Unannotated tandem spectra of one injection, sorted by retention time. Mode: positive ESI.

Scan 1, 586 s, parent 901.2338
mz <- c(595.7736, 596.7730, 597.7782, 598.7883, 611.8687, 611.8837, 611.9024, 612.8871, 613.8678, 613.8932, 783.6002, 814.6179, 898.3933, 901.2302)
intensity <- c(4, 15, 10, 2, 1, 1, 1, 12, 1, 2, 1, 1, 1, 100)

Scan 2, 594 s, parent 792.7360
mz <- c(493.4233, 495.4382, 519.4398, 521.4550, 547.4712, 549.4871, 575.5020, 577.5167, 603.5385, 775.6796, 790.1825)
intensity <- c(18, 15, 49, 100, 53, 39, 26, 4, 3, 5, 2)

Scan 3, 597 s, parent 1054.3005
mz <- c(184.0730, 185.0757, 221.0825, 281.0519, 295.1016, 341.0163, 355.0720, 369.1251, 415.0352, 429.0872, 503.1105, 577.1237, 797.6666, 994.6215, 1037.2817, 1054.2965)
intensity <- c(6, 1, 2, 3, 1, 1, 9, 1, 1, 5, 4, 2, 1, 1, 2, 100)

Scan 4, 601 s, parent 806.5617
mz <- c(184.0731, 507.4424, 509.4578, 521.4569, 533.4576, 535.4708, 547.4722, 549.4860, 551.4978, 551.5202, 561.4892, 563.5021, 575.5041, 589.5264, 771.6650, 789.6961, 806.5685)
intensity <- c(12, 10, 5, 15, 19, 74, 33, 12, 5, 2, 20, 9, 8, 2, 2, 4, 100)

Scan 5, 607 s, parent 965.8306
mz <- c(59.0634, 88.1132, 373.2111, 391.1674, 429.3724, 430.3823, 445.3680, 488.4320, 503.4169, 504.4276, 575.5023, 636.6473, 663.4792, 687.4838, 689.5267, 825.6932, 849.6757, 947.8531)
intensity <- c(14, 26, 41, 8, 100, 38, 86, 49, 29, 10, 14, 8, 7, 10, 7, 11, 8, 8)

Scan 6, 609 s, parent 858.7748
mz <- c(261.2196, 263.2358, 339.2894, 547.4724, 559.4712, 561.4859, 563.5012, 573.4877, 575.4995, 585.4849, 587.5002, 589.5177, 599.5024, 601.5129, 603.5330, 823.7122, 840.8141, 841.7208)
intensity <- c(4, 4, 3, 5, 41, 100, 42, 70, 31, 45, 67, 5, 47, 16, 18, 7, 13, 55)

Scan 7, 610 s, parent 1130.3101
mz <- c(221.0806, 281.0510, 295.0972, 341.0172, 355.0669, 356.0636, 357.0658, 429.0880, 430.0905, 431.0794, 503.1072, 504.1143, 505.1109, 851.7044, 852.7072, 1113.2605, 1113.3357, 1130.3124)
intensity <- c(1, 2, 1, 1, 3, 1, 1, 5, 2, 1, 1, 1, 1, 10, 17, 1, 1, 100)

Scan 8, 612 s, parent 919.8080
mz <- c(88.1129, 89.1164, 549.4756, 573.4820, 575.5018, 604.5351, 851.7109, 853.7128, 859.7282, 860.7708, 884.8264, 901.7543)
intensity <- c(26, 6, 3, 2, 6, 4, 100, 7, 3, 2, 2, 3)

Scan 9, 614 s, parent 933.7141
mz <- c(851.7083, 915.8342, 933.7173)
intensity <- c(100, 8, 58)

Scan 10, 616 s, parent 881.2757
mz <- c(576.7969, 576.8182, 577.8041, 578.8121, 578.8347, 579.8160, 580.8180, 580.8441, 599.4797, 601.5054, 601.5273, 608.8487, 609.8494, 609.8719, 610.8795, 612.8776, 878.9366, 881.2671)
intensity <- c(6, 3, 12, 5, 4, 5, 3, 3, 3, 3, 2, 6, 3, 4, 8, 3, 3, 100)

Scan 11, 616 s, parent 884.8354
mz <- c(264.2681, 561.4915, 563.5048, 575.5046, 580.8296, 581.8351, 585.4899, 586.5927, 587.5113, 589.5248, 599.5007, 611.5032, 612.8883, 613.5187, 613.8943, 625.5228, 866.8341, 867.7395)
intensity <- c(11, 8, 55, 30, 19, 10, 12, 12, 6, 5, 10, 15, 9, 7, 5, 10, 100, 23)

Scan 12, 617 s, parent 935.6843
mz <- c(264.2681, 265.2687, 589.5170, 590.5217, 612.6176, 613.6083, 614.5200, 626.5184, 631.6189, 648.4991, 649.5225, 650.5136, 853.7070, 853.7546, 877.7222, 917.8508, 918.7581, 928.7454)
intensity <- c(6, 3, 19, 29, 4, 8, 3, 3, 4, 4, 3, 5, 5, 3, 100, 80, 11, 7)

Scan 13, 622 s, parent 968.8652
mz <- c(88.1131, 373.2104, 577.5175, 625.5084, 953.7594, 968.8597)
intensity <- c(14, 1, 2, 1, 1, 100)

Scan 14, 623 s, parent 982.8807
mz <- c(102.1275, 629.5488, 639.4810, 848.7844, 854.7375, 947.8853, 965.7805, 982.8719)
intensity <- c(14, 1, 1, 1, 1, 1, 1, 100)

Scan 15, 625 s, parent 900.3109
mz <- c(287.2367, 288.2392, 313.2735, 339.2888, 575.5008, 576.5087, 577.5172, 578.5228, 579.5264, 599.4999, 600.5059, 601.5157, 603.5319, 625.5189, 626.5224, 627.5258, 882.7610, 883.7659)
intensity <- c(7, 5, 6, 6, 8, 15, 49, 100, 56, 9, 25, 40, 14, 11, 30, 22, 15, 34)

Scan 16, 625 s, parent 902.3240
mz <- c(577.5090, 578.5169, 579.5270, 580.5267, 581.5322, 597.8642, 601.5140, 602.5218, 603.5239, 604.5386, 605.5348, 613.8946, 627.5255, 628.5300, 630.5486, 884.7828, 885.7729, 902.3264)
intensity <- c(7, 19, 24, 23, 9, 42, 25, 56, 40, 23, 10, 21, 7, 10, 6, 10, 16, 100)

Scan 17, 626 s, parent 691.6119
mz <- c(147.1171, 161.1317, 301.1406, 369.3523, 370.3560, 371.3601, 372.3639, 413.2667, 674.5582, 674.5925, 691.6157)
intensity <- c(2, 2, 9, 31, 96, 100, 43, 23, 2, 3, 88)

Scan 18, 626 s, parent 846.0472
mz <- c(547.4543, 549.4697, 549.4951, 573.4898, 573.5085, 575.4981, 575.5280, 588.5893, 589.5941, 601.5167, 743.6213, 758.5710, 758.6056, 785.6605)
intensity <- c(44, 11, 78, 25, 23, 100, 26, 34, 6, 12, 6, 84, 10, 33)

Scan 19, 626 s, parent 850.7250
mz <- c(549.4881, 550.4922, 551.4957, 552.5074, 553.5110, 575.5044, 576.5074, 577.5111, 578.5227, 579.5259, 604.5381, 605.5427, 833.7499, 848.0561)
intensity <- c(18, 50, 55, 19, 20, 28, 82, 100, 55, 63, 4, 5, 9, 4)

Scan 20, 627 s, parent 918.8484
mz <- c(88.1129, 612.8881, 613.8918, 614.8955, 615.9026, 918.8542)
intensity <- c(2, 16, 100, 65, 11, 9)

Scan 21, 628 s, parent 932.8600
mz <- c(74.0980, 102.1284, 613.8934, 614.8994, 648.6208, 648.6493, 914.8894, 929.7701, 929.8700, 932.8597)
intensity <- c(2, 20, 2, 2, 1, 1, 2, 1, 1, 100)

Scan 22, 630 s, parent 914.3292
mz <- c(608.8599, 609.8658, 610.8723, 611.8780, 612.8850, 613.8906, 614.8953, 911.4074, 914.3260)
intensity <- c(8, 53, 57, 49, 34, 16, 3, 2, 100)

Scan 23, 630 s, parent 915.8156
mz <- c(609.8656, 610.8734, 611.8785, 612.8849, 613.8912, 614.8945, 913.4124, 915.8139)
intensity <- c(3, 36, 100, 89, 47, 6, 2, 24)

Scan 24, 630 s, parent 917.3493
mz <- c(610.9337, 611.8810, 612.8854, 613.8919, 614.8975, 914.4218, 917.3456)
intensity <- c(2, 25, 85, 68, 18, 4, 100)

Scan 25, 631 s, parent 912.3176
mz <- c(577.5132, 589.5211, 591.5333, 603.5370, 606.8486, 607.8544, 608.8615, 609.8683, 610.8712, 611.8770, 612.8860, 613.5226, 613.8869, 625.5120, 630.6204, 894.8627, 895.7849, 912.3151)
intensity <- c(1, 1, 3, 2, 2, 20, 25, 21, 15, 11, 7, 2, 3, 1, 1, 4, 1, 100)

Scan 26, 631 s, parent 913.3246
mz <- c(591.5326, 592.5349, 607.8540, 608.8590, 609.8657, 610.8716, 611.8779, 612.8827, 613.8873, 614.8961, 895.8582, 896.7789, 913.3209)
intensity <- c(1, 1, 2, 24, 28, 23, 16, 10, 4, 1, 1, 1, 100)

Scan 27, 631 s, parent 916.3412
mz <- c(610.8721, 611.8781, 612.8846, 613.8901, 614.8922, 916.3365)
intensity <- c(8, 56, 53, 27, 4, 100)

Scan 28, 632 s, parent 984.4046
mz <- c(88.1121, 102.1279, 701.5241, 984.4009)
intensity <- c(9, 12, 1, 100)

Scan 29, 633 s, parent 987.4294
mz <- c(88.1125, 905.7512, 929.7307, 929.7598, 987.4244)
intensity <- c(11, 17, 1, 1, 100)

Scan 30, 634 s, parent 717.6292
mz <- c(369.3505, 370.3553, 371.3586, 372.3615, 395.3669, 396.3714, 398.3836, 700.5978, 717.6264)
intensity <- c(27, 84, 90, 36, 3, 2, 2, 6, 100)

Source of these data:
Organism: Mus musculus
Study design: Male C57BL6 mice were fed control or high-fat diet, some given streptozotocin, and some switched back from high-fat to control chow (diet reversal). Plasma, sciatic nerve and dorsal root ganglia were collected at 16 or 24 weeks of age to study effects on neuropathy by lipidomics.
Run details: time: 16 weeks of age; material: plasma; treatment: control diet; strain: C57BL/6
Project: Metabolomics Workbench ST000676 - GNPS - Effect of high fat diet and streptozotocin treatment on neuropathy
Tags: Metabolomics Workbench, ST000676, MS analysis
